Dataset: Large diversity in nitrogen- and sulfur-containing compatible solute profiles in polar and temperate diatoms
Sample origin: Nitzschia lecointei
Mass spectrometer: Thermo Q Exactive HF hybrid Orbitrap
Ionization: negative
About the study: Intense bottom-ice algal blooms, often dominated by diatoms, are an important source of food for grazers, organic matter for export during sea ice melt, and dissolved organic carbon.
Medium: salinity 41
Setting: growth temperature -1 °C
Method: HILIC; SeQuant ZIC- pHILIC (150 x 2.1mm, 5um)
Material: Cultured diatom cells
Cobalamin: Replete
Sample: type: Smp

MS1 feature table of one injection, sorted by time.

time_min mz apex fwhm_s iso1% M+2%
5.20 129.055 1.2e5 15 - -
5.22 114.935 4.8e5 9 - -
5.22 90.970 8.3e4 6 - -
5.23 261.097 4.3e5 30 - -
5.25 61.017 5.5e5 11 - -
5.26 112.998 1.6e5 43 - -
5.28 61.115 5.0e5 54 - -
5.30 60.967 5.9e5 12 - -
5.30 61.998 1.8e5 6 - -
5.30 101.060 1.8e5 41 - -
5.30 125.023 9.6e4 15 - -
5.31 120.056 7.3e5 4 - -
5.31 105.045 6.4e5 4 - -
5.31 145.051 6.3e5 5 - -
5.31 121.051 5.8e5 5 - -
5.31 118.040 5.0e5 4 - -
5.31 130.040 4.1e5 4 - -
5.31 123.055 4.0e5 11 - -
5.31 171.067 3.7e5 5 - -
5.31 95.024 2.0e5 27 - -
5.31 154.947 9.9e4 12 - -
5.33 213.074 3.0e5 8 - -
5.33 325.185 1.7e5 107 - -
5.33 227.201 1.7e5 101 - -
5.33 96.008 1.3e5 27 - -
5.36 154.086 1.8e5 44 - -
5.36 73.028 1.6e5 7 - -
5.45 95.979 4.4e5 149 - -
5.45 227.444 1.6e5 11 - -
5.45 206.163 1.4e5 18 - -
5.45 277.145 1.2e5 8 - -
5.45 74.993 1.2e5 7 - -
5.46 145.051 4.2e5 8 - -
5.46 118.040 2.9e5 7 - -
5.46 123.055 2.5e5 7 - -
5.46 214.080 2.4e5 26 - -
5.46 96.056 1.6e5 14 - -
5.46 61.005 1.6e5 5 - -
5.46 188.092 9.8e4 8 - -
5.48 91.029 6.0e5 10 - -
5.48 92.024 4.3e5 5 - -
5.48 134.035 2.8e5 6 - -
5.48 124.051 1.8e5 6 - -
5.48 144.056 1.7e5 7 - -
5.48 139.031 1.3e5 22 - -
5.49 114.935 5.7e5 11 - -
5.49 61.027 3.3e5 6 - -
5.49 61.005 2.7e5 11 - -
5.51 283.637 1.0e5 30 - -
5.54 88.039 9.8e4 7 - -
5.56 154.947 1.3e5 8 - -
5.56 293.176 7.6e4 6 - -
5.57 60.957 2.1e5 9 - -
5.59 114.935 5.5e5 7 - -
5.59 235.121 8.5e4 10 - -
5.60 82.040 5.3e5 5 - -
5.60 136.051 2.6e5 4 - -
5.60 165.019 1.5e5 74 - -
5.60 114.019 1.4e5 6 - -
5.60 95.024 1.2e5 15 - -
5.60 88.003 1.0e5 13 - -
5.60 117.055 7.1e4 7 - -
5.62 65.013 4.3e5 9 - -
5.62 68.013 2.4e5 8 - -
5.62 65.997 2.3e5 8 - -
5.62 239.140 9.1e4 16 - -
5.65 171.011 4.1e5 172 - -
5.65 63.999 1.4e5 22 - -
5.66 114.935 5.5e5 6 - -
5.68 73.028 1.6e5 6 - -
5.69 164.071 6.7e5 33 - -
5.69 60.974 1.8e5 12 - -
5.73 91.021 1.2e5 7 - -
5.74 227.441 2.2e5 46 - -
5.74 124.990 1.6e5 44 - -
5.76 60.957 3.1e5 91 - -
5.76 91.039 2.6e5 16 - -
5.76 74.993 1.4e5 16 - -
5.77 60.869 5.0e5 25 - -
5.77 60.947 3.6e5 27 - -
5.77 210.059 3.3e5 33 - -
5.77 157.011 1.1e5 7 - -
5.80 163.062 3.7e5 11 - -
5.80 177.078 2.0e5 12 - -
5.80 95.024 1.9e5 19 - -
5.80 112.998 1.4e5 19 - -
5.80 71.013 1.4e5 14 - -
5.82 114.935 4.9e5 6 - -
5.82 227.439 1.9e5 23 - -
5.83 72.992 1.1e5 13 - -
5.85 61.027 2.9e5 26 - -
5.85 111.055 2.6e5 8 - -
5.85 124.051 2.5e5 9 - -
5.85 121.040 1.0e5 8 - -
5.88 105.045 6.8e5 5 - -
5.88 121.051 6.3e5 4 - -
5.88 130.040 6.1e5 4 - -
5.88 118.040 5.7e5 6 - -
5.88 131.035 5.6e5 6 - -
5.88 171.067 5.0e5 7 - -
5.88 133.051 4.5e5 12 - -
5.88 157.051 4.3e5 7 - -
5.88 159.067 4.0e5 10 - -
5.88 134.035 3.7e5 11 - -
5.88 186.078 3.4e5 10 - -
5.88 144.056 2.7e5 10 - -
5.88 189.078 2.5e5 10 - -
5.88 162.066 1.9e5 8 - -
5.88 172.062 1.9e5 8 - -
5.88 173.083 1.5e5 9 - -
5.88 61.011 1.5e5 11 - -
5.88 162.078 1.3e5 10 - -
5.88 108.056 1.0e5 11 - -
5.90 114.935 5.7e5 9 - -
5.90 145.051 5.5e5 8 - -
5.90 148.051 3.4e5 11 - -
5.90 82.029 3.4e5 12 - -
5.90 150.066 3.1e5 16 - -
5.90 122.035 2.0e5 7 - -
5.90 61.005 2.0e5 21 - -
5.90 96.056 1.5e5 8 - -
5.91 65.013 5.8e5 4 - -
5.91 92.024 5.5e5 7 - -
5.91 68.013 3.6e5 10 - -
5.91 136.051 3.4e5 12 - -
5.91 65.997 2.8e5 9 - -
5.91 110.035 2.6e5 13 - -
5.91 99.019 2.3e5 5 - -
5.91 107.024 1.7e5 9 - -
5.91 165.078 9.9e4 6 - -
5.91 146.024 7.9e4 6 - -
5.93 111.019 2.1e5 19 - -
5.94 126.997 6.8e5 46 - -
5.97 88.003 1.3e5 38 - -
5.99 494.165 8.3e4 7 - -
6.00 283.637 9.9e4 19 - -
6.00 167.057 9.2e4 13 - -
6.02 92.024 5.8e5 6 - -
6.02 121.051 4.6e5 5 - -
6.02 120.056 4.6e5 6 - -
6.02 138.066 2.7e5 17 - -
6.02 135.067 2.2e5 17 - -
6.02 77.968 9.4e4 6 - -
6.07 91.021 1.4e5 16 - -
6.07 129.055 1.3e5 9 - -
6.07 336.327 7.0e4 7 - -
6.10 74.993 1.3e5 19 - -
6.11 121.028 1.7e5 35 - -
6.13 114.935 4.8e5 8 - -
6.13 172.957 2.0e5 39 - -
6.13 100.984 1.6e5 104 - -
6.13 87.008 1.3e5 8 - -
6.13 60.974 1.2e5 9 - -
6.13 112.998 1.1e5 18 - -
6.14 152.985 1.3e5 29 - -
6.16 61.027 3.4e5 19 - -
6.16 96.976 2.8e5 127 - -
6.17 61.007 2.3e5 14 - -
6.17 206.163 8.7e4 19 - -
6.19 114.935 5.5e5 17 - -
6.20 61.115 3.5e5 15 - -
6.20 116.933 3.3e5 180 - -
6.20 60.978 2.1e5 20 - -
6.20 283.637 9.2e4 12 - -
6.22 61.017 6.8e5 6 - -
6.22 61.004 2.7e5 12 - -
6.22 107.024 1.2e5 6 - -
6.24 91.029 5.7e5 4 - -
6.24 121.051 3.1e5 8 - -
6.24 136.051 2.6e5 9 - -
6.24 123.055 2.3e5 10 - -
6.24 165.019 1.5e5 37 - -
6.25 61.017 5.6e5 14 - -
6.27 118.050 1.2e5 4 - -
6.28 239.140 1.2e5 14 - -
6.28 167.057 1.0e5 8 - -
6.28 114.019 9.4e4 12 - -
6.30 132.056 6.7e5 5 - -
6.30 175.061 1.5e5 6 - -
6.30 91.021 1.4e5 25 - -
6.33 61.003 2.7e5 18 - -
6.33 61.036 2.2e5 34 - -
6.36 254.882 2.1e5 10 - -
6.36 165.894 1.5e5 7 - -
6.37 252.884 1.8e5 9 - -
6.37 220.767 8.6e4 7 - -
6.41 82.040 6.4e5 5 - -
6.41 145.051 5.6e5 5 - -
6.41 105.045 5.2e5 4 - -
6.41 120.056 4.6e5 5 - -
6.41 121.051 4.4e5 4 - -
6.41 92.024 4.3e5 8 - -
6.41 130.040 4.3e5 7 - -
6.41 124.051 1.9e5 7 - -
6.41 150.066 1.9e5 14 - -
6.41 95.024 1.7e5 12 - -
6.48 114.935 5.9e5 6 - -
6.48 196.028 3.6e5 23 - -
6.50 299.685 2.5e5 73 - -
6.53 112.998 1.1e5 19 - -
